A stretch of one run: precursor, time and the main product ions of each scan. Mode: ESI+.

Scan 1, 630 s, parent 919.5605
477.262/21
506.266/26
518.233/20
535.235/21
535.271/19
563.265/42
578.287/71
579.287/23
591.265/20
604.266/21
622.275/55
901.548/28
902.543/20
919.557/100

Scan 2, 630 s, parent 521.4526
268.303/21
270.308/6
282.311/10
284.307/9
284.334/9
285.220/6
296.329/32
328.356/13
340.367/6
341.320/6
352.360/10
370.361/6
420.400/8
521.449/100

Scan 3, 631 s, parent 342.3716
156.177/5
184.208/7
198.215/5
212.242/5
240.265/7
254.284/100
255.288/19
256.297/10
272.298/30
273.302/6
282.320/4
298.272/4
310.344/6
340.392/97

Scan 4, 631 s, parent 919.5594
477.267/18
506.268/28
507.270/16
535.249/19
563.266/31
578.284/91
579.293/34
591.259/20
604.267/23
622.276/40
623.283/21
901.546/31
902.555/20
919.560/100

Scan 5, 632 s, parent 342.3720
128.147/3
212.238/4
240.270/4
254.286/38
255.286/3
256.289/4
257.303/3
272.291/30
273.297/10
282.313/5
310.345/8
340.351/6
340.393/100

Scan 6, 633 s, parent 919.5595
477.260/20
518.233/38
535.236/19
536.236/26
563.262/36
578.285/75
579.289/30
591.258/19
604.261/21
622.279/46
623.281/32
901.547/26
902.553/20
919.567/100

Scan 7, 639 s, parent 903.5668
460.225/19
492.249/26
519.236/35
520.245/100
521.250/28
548.276/22
575.262/16
606.283/77
607.286/30
635.285/16
885.556/14
886.565/24
887.564/14
903.562/80

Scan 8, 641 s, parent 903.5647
460.225/20
492.251/21
519.237/28
520.245/96
521.247/32
548.277/17
575.265/15
593.274/13
606.282/86
607.285/31
635.287/16
886.562/25
887.563/13
903.565/100

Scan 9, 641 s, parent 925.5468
527.209/21
539.241/32
541.216/13
542.227/67
543.230/27
551.243/29
552.235/13
597.245/31
627.258/43
628.262/80
629.261/20
907.537/40
908.545/23
925.544/100

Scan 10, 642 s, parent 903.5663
460.224/20
492.251/20
519.238/27
520.245/88
521.248/28
548.276/16
575.265/13
593.275/12
606.282/77
607.286/32
635.286/14
886.560/22
887.565/12
903.564/100

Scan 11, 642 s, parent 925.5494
527.205/36
539.238/31
542.226/89
543.233/34
551.242/19
555.228/18
570.255/19
597.247/48
627.255/77
628.264/86
629.265/40
907.528/56
908.538/36
925.540/100

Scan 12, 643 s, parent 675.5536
133.972/1
191.110/2
195.027/1
211.213/1
245.076/1
272.294/1
320.232/1
355.390/1
356.384/1
357.378/1
633.502/1
673.455/1
673.561/1
675.550/100

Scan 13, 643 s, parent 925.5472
527.205/36
539.235/21
541.211/17
542.225/85
543.235/23
551.239/18
583.265/14
597.253/34
627.256/39
628.266/68
629.269/22
907.537/33
908.546/34
925.546/100

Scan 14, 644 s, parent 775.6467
147.068/2
159.113/2
184.072/4
251.123/2
285.012/2
350.239/2
379.186/2
431.400/1
460.397/2
579.341/1
607.471/2
639.516/1
773.639/8
775.643/100

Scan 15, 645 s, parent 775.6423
133.091/1
184.067/1
185.085/1
197.115/1
225.074/2
290.146/1
333.212/1
338.211/1
395.375/1
495.398/1
731.564/2
773.551/1
773.633/2
775.642/100

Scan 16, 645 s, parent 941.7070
365.146/17
461.355/21
683.483/20
701.488/43
713.490/21
740.590/17
765.524/56
766.525/29
835.603/26
836.621/29
853.618/100
854.621/54
855.613/30
941.706/28

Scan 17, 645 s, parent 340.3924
236.142/5
254.278/13
272.305/7
321.163/5
340.392/100

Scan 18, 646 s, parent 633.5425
118.090/3
144.073/2
221.109/3
259.162/2
295.296/3
303.211/3
309.321/3
314.309/3
356.386/15
393.392/3
631.413/3
631.463/3
631.528/5
633.542/100

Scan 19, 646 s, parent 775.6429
123.047/3
184.072/2
213.107/3
229.136/3
265.142/2
295.164/3
337.179/3
340.391/2
463.355/2
463.410/3
479.324/4
772.498/3
773.641/4
775.643/100

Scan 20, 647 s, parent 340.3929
217.155/4
242.044/3
272.291/8
281.082/4
340.392/100

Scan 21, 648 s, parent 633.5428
177.071/4
191.150/4
207.097/3
236.100/3
273.294/4
275.166/4
284.277/4
326.404/4
348.347/4
355.366/4
356.384/7
357.398/3
614.517/4
633.544/100

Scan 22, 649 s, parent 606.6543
95.091/4
151.100/3
267.274/5
273.184/3
296.331/10
322.281/4
323.333/8
324.328/5
340.393/4
352.386/6
535.481/6
603.434/4
604.630/8
606.652/100

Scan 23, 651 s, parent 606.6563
182.057/4
267.267/5
268.272/7
282.316/5
296.328/8
323.330/7
324.341/8
340.392/10
352.396/8
361.179/4
535.463/7
536.464/5
604.634/6
606.652/100

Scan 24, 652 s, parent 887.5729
120.061/2
147.086/2
185.130/2
325.163/2
534.240/2
547.272/2
575.266/5
593.286/3
802.480/2
827.554/4
828.547/2
829.583/2
855.591/2
887.568/100

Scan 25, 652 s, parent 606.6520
109.101/4
189.016/3
239.054/3
245.184/4
267.267/5
268.278/3
268.301/5
296.329/8
300.325/5
323.325/6
352.397/4
573.497/3
604.646/4
606.656/100

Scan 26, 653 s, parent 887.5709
283.017/3
312.166/1
459.212/2
473.237/2
515.237/4
533.257/1
548.266/1
575.253/3
576.275/2
593.276/5
827.548/6
828.550/3
885.568/1
887.571/100

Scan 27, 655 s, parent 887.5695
163.120/2
164.112/2
273.100/2
283.021/7
341.209/2
477.321/3
593.272/3
643.525/2
809.536/2
827.558/4
828.539/4
829.553/2
869.552/2
887.571/100

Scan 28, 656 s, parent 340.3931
123.085/8
256.265/5
340.394/100

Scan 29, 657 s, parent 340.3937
155.155/5
183.064/5
203.137/6
338.176/5
340.392/100

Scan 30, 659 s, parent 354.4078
198.218/1
282.313/2
300.324/39
301.328/3
310.343/2
354.408/100

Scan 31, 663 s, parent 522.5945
161.102/4
256.308/3
267.264/5
268.300/11
270.323/9
282.311/5
284.333/5
296.327/8
297.335/7
300.325/4
328.356/14
356.389/4
506.572/5
522.595/100

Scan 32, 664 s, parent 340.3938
192.001/5
202.046/5
217.161/7
258.138/5
338.372/5
340.392/100

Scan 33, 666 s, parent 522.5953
226.259/3
240.241/3
255.119/3
268.303/18
270.320/7
272.292/6
284.325/5
296.329/15
328.359/7
338.374/5
356.389/3
506.568/5
520.586/7
522.596/100

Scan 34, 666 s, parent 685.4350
170.119/7
211.096/6
221.113/6
239.163/8
241.156/7
273.016/5
282.254/5
282.281/6
465.285/7
505.343/7
682.557/7
683.453/8
683.652/6
685.435/100

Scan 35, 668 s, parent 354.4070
97.105/1
126.107/1
268.307/1
282.320/3
295.146/1
300.326/20
301.329/3
310.361/1
324.353/1
326.369/1
354.407/100

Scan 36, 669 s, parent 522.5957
217.041/4
268.298/17
270.312/13
282.314/5
284.332/6
286.319/6
296.327/9
297.333/5
298.343/4
328.365/14
356.406/5
506.562/5
520.571/11
522.596/100

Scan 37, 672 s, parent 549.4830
109.100/2
215.062/3
267.267/16
268.266/3
296.330/39
297.329/2
298.311/5
312.985/2
352.400/2
356.392/4
394.151/2
534.591/7
547.339/2
549.482/100

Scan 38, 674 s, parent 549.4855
125.135/4
235.153/4
267.272/8
268.271/6
282.287/3
296.332/28
299.342/3
300.324/7
340.389/3
356.396/6
532.536/3
534.592/5
547.493/5
549.481/100

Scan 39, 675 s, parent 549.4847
180.103/3
239.239/4
249.125/3
267.270/21
268.282/4
282.318/5
284.335/9
296.333/31
298.292/3
298.347/5
300.326/4
356.390/3
534.595/5
549.484/100

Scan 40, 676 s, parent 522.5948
173.014/5
212.237/6
268.296/17
269.300/4
270.315/5
282.314/5
296.331/12
300.333/4
323.318/5
328.364/6
370.366/3
506.573/6
520.577/6
522.594/100

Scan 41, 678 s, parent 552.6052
267.267/18
284.333/6
296.330/62
297.332/10
298.345/7
300.328/12
356.386/12
534.598/9
535.616/7
549.489/12
549.620/8
550.488/10
550.622/100
552.606/90

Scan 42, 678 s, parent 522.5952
210.225/4
212.240/5
268.268/4
268.301/15
270.319/13
271.319/4
296.329/16
297.335/6
300.326/7
324.331/4
328.359/8
329.356/4
520.581/6
522.593/100

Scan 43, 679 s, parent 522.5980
268.299/20
270.316/12
271.327/5
296.332/30
297.330/7
323.331/5
328.356/11
352.404/6
506.558/6
519.480/5
520.306/5
520.482/8
520.577/7
522.595/100

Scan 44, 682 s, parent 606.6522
138.130/3
284.295/3
285.339/5
296.333/6
300.324/4
323.337/6
352.389/8
356.392/3
370.414/3
479.331/3
565.420/3
591.673/3
604.646/7
606.652/100

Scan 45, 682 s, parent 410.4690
101.078/7
107.089/6
158.190/7
284.333/15
300.329/8
331.209/6
340.147/6
352.303/6
352.384/7
356.384/8
394.434/5
396.404/6
408.424/7
410.470/100

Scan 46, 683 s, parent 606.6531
115.085/3
197.195/3
263.246/3
265.238/3
267.260/4
272.287/3
282.315/3
296.327/4
300.323/4
323.332/15
352.389/4
370.430/3
604.632/6
606.652/100

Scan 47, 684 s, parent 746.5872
221.126/6
243.141/10
265.253/8
287.191/5
301.202/8
317.205/11
335.222/9
351.188/8
603.525/10
678.523/7
678.606/100
679.600/46
680.606/21
700.602/5

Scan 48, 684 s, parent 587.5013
181.086/66
193.196/70
194.096/66
263.195/63
284.334/61
296.339/100
321.320/61
325.129/59
457.286/79
520.482/60
541.490/88
585.445/64

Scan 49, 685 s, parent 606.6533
115.971/3
137.138/3
167.068/3
267.270/3
282.277/6
284.326/4
296.332/6
300.329/3
310.307/5
311.293/3
323.323/8
590.617/3
590.663/4
606.651/100

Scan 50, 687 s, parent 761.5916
174.969/8
183.124/7
184.076/34
185.080/8
189.115/8
211.095/23
295.216/8
364.053/8
483.380/9
505.349/25
506.350/7
616.495/6
624.395/6
761.590/100

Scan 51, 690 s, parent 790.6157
184.077/8
420.270/28
421.274/8
722.561/7
722.626/100
723.635/46
724.633/15
725.630/3

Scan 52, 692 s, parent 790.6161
184.073/8
420.268/14
421.275/6
722.629/100
723.628/45
724.643/9

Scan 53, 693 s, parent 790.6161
120.990/5
155.110/3
164.032/4
184.075/10
402.265/4
420.267/22
421.270/8
722.510/3
722.625/100
723.633/64
724.628/9
725.636/4
788.509/5

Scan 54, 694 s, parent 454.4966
114.101/7
118.128/4
195.066/4
226.265/4
260.283/4
282.320/9
284.329/25
285.327/5
300.323/25
301.332/18
329.175/4
409.195/4
452.518/100

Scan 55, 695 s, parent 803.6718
139.040/1
184.086/1
186.036/2
221.117/1
232.011/2
278.055/2
359.227/1
506.322/2
588.351/1
599.513/1
702.567/2
799.662/2
801.696/1
803.676/100

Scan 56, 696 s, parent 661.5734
165.049/4
178.087/4
195.097/4
206.160/5
268.301/4
300.328/17
340.368/4
341.373/5
357.066/5
374.305/4
379.227/4
594.966/4
659.547/7
661.573/100

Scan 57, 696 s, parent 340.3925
143.008/6
340.395/100

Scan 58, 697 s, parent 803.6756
95.057/1
121.103/1
135.991/1
149.138/1
181.124/1
184.073/1
235.134/1
241.112/1
278.200/1
438.961/1
623.504/1
733.576/1
801.658/2
803.675/100

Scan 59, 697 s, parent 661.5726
123.082/4
160.992/4
193.123/4
209.111/7
219.098/4
231.103/4
282.024/4
284.296/6
300.326/26
319.345/4
495.184/4
547.579/4
587.400/3
661.570/100

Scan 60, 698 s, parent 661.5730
149.100/7
195.041/6
235.129/6
251.137/7
282.316/8
284.287/7
300.322/33
301.324/8
340.370/9
383.151/6
495.269/7
585.397/6
659.564/9
661.572/100

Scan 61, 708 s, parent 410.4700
123.041/7
149.097/6
153.055/6
159.199/10
190.015/8
218.982/6
238.218/5
249.143/7
283.139/6
289.152/6
300.359/5
391.211/7
408.358/8
410.468/100

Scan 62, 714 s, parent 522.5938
182.157/2
239.240/3
267.276/2
268.271/2
268.298/12
295.245/2
296.328/9
298.316/2
328.364/3
356.386/3
506.560/5
507.571/2
520.575/5
522.594/100

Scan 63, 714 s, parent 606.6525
95.089/3
114.096/4
267.265/11
268.275/5
282.310/3
296.331/14
323.334/4
324.335/5
352.392/8
356.397/4
357.376/4
604.413/4
604.644/4
606.654/100

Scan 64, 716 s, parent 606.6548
267.271/8
282.324/3
284.333/3
296.334/3
300.326/3
323.289/3
323.333/5
324.323/4
338.379/3
352.395/5
354.373/3
590.670/6
604.447/3
606.653/100

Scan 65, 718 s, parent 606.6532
105.074/3
267.265/7
268.273/8
282.314/5
286.305/3
296.333/8
323.336/6
326.360/3
352.394/10
565.566/3
590.661/3
603.460/4
604.632/5
606.649/100

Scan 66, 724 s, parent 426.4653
198.223/6
272.295/100
273.297/21
274.299/5
300.324/16
301.326/6
338.377/86
339.383/15
340.395/11
356.386/46
357.387/7
424.487/29
426.462/18

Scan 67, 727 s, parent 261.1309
124.090/4
136.090/4
147.085/5
161.108/4
173.111/3
188.077/3
200.080/3
220.117/4
222.083/4
245.151/4
261.132/100

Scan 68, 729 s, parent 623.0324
331.957/14
351.960/9
353.955/10
393.968/28
413.973/13
415.971/17
455.987/23
457.976/9
475.987/23
477.989/49
540.003/98
541.007/13
558.016/32
623.034/100

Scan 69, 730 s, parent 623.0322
331.955/9
351.958/7
393.966/15
395.962/7
413.973/16
415.972/13
455.986/22
457.982/6
475.993/17
477.987/33
540.004/94
541.006/10
558.015/22
623.033/100

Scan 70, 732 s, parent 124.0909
106.061/6
107.068/11
108.070/8
122.102/7
124.091/100

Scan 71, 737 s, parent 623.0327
289.945/7
331.954/11
351.959/7
393.968/24
413.973/19
415.970/19
455.986/21
457.987/7
475.992/23
477.986/37
540.006/100
541.009/14
558.018/33
623.032/92

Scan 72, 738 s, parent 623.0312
289.940/7
331.953/12
351.959/8
391.970/7
393.973/22
413.974/15
415.974/11
455.987/18
475.993/24
477.989/39
540.005/100
541.012/11
558.015/32
623.032/90

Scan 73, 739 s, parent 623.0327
289.942/10
331.954/12
351.960/9
393.972/20
413.975/16
415.973/14
455.986/24
475.994/25
477.991/44
478.987/6
540.006/100
541.007/11
558.016/31
623.033/89

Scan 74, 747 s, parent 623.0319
289.943/6
331.952/10
351.961/9
393.969/21
413.975/17
415.972/15
455.987/19
457.982/6
475.992/20
477.988/44
540.005/100
541.005/12
558.017/36
623.032/97

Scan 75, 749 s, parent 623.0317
289.943/6
331.953/12
351.958/9
393.971/20
413.977/13
415.972/13
455.986/17
457.980/7
475.993/22
477.989/36
540.005/96
541.008/12
558.017/34
623.032/100

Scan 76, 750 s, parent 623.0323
289.945/7
331.953/12
351.959/10
393.970/20
413.976/15
415.971/12
455.988/19
457.982/7
475.993/21
477.989/36
540.006/100
541.008/10
558.016/32
623.032/83

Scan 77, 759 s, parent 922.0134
132.971/4
136.128/6
250.944/5
297.110/4
305.900/4
622.045/10
623.044/10
705.978/6
706.993/4
745.761/4
756.991/4
760.611/4
909.903/4
922.010/100

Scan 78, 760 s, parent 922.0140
178.970/12
182.970/5
301.143/6
344.970/6
417.038/6
424.087/7
497.389/8
540.003/7
622.022/18
623.023/7
705.992/17
789.985/7
811.569/6
922.008/100

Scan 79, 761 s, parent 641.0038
248.899/9
250.945/11
453.803/8
494.686/9
519.998/9
539.993/13
541.050/8
602.027/100
603.023/25
604.033/12
622.011/16
622.045/16
623.037/11
641.003/29

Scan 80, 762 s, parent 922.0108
158.013/4
266.925/5
431.169/4
506.765/5
572.154/4
622.029/18
643.999/9
677.973/7
705.986/7
713.977/4
780.944/6
789.570/4
799.783/4
922.018/100

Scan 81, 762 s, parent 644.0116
195.011/7
250.940/7
474.934/6
477.991/7
479.001/6
499.987/8
518.006/8
540.012/8
581.995/6
602.030/49
604.008/7
619.976/7
623.027/10
644.007/100

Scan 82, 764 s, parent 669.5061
373.960/3
477.984/4
526.851/5
540.008/4
540.883/4
558.726/4
582.022/4
602.023/20
603.023/3
622.029/100
623.037/23
624.032/4
640.999/7
649.002/6

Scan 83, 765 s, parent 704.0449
319.069/7
335.347/6
486.224/7
491.090/7
500.012/6
557.877/6
602.031/42
622.025/26
644.008/100
645.018/11
651.635/8
660.007/7
683.090/7
697.986/10

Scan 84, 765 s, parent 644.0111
261.164/8
266.910/12
392.879/8
415.982/10
455.984/9
482.655/12
513.945/8
518.007/8
582.013/11
601.948/11
602.024/84
603.017/20
622.030/24
644.011/100

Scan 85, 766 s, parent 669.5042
386.812/4
408.778/4
494.744/6
538.732/4
540.002/23
582.000/7
602.022/29
603.035/5
622.026/100
623.034/28
624.035/6
640.999/11
657.021/4
659.972/5

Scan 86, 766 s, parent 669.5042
250.943/3
266.914/4
458.035/4
477.985/6
508.146/4
540.009/12
582.013/5
602.028/29
622.034/100
623.043/21
624.022/4
638.963/4
641.020/6
648.998/4

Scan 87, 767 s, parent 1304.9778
622.031/57
657.771/9
683.963/9
701.960/100
702.959/12
703.964/46
704.973/11
706.010/8
713.961/13
792.313/8
804.107/10
1027.517/9
1044.018/9
1304.989/36

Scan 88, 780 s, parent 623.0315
289.944/7
331.953/12
351.959/8
393.971/20
413.976/13
415.973/14
455.987/20
457.985/6
475.994/23
477.988/36
540.005/100
541.008/10
558.016/34
623.032/89

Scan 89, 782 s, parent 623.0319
289.942/7
331.953/12
351.958/9
393.969/22
413.976/14
415.971/14
455.987/17
457.982/7
475.993/23
477.987/37
540.005/100
541.006/13
558.015/32
623.031/90

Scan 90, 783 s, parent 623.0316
289.944/7
331.952/11
351.958/8
393.970/22
413.976/15
415.972/14
455.986/20
457.985/6
475.994/24
477.988/39
540.005/100
541.007/11
558.016/33
623.032/95

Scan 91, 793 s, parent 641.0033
248.919/7
274.014/6
300.982/7
303.104/6
330.890/11
452.821/7
479.003/6
537.840/5
539.996/6
540.994/6
582.022/7
602.022/100
603.031/10
641.009/24

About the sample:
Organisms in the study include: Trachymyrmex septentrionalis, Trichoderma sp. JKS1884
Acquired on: maXis
Run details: extract: dichloromethane:methanol 2:1; treatment: untreated (dry); material: fungus garden; time: day 4
Dataset: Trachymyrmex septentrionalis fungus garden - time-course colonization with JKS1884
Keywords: Fungal garden, Ants, Trachymyrmex septentrionalis, Fungus-growing ants, Trichoderma sp.
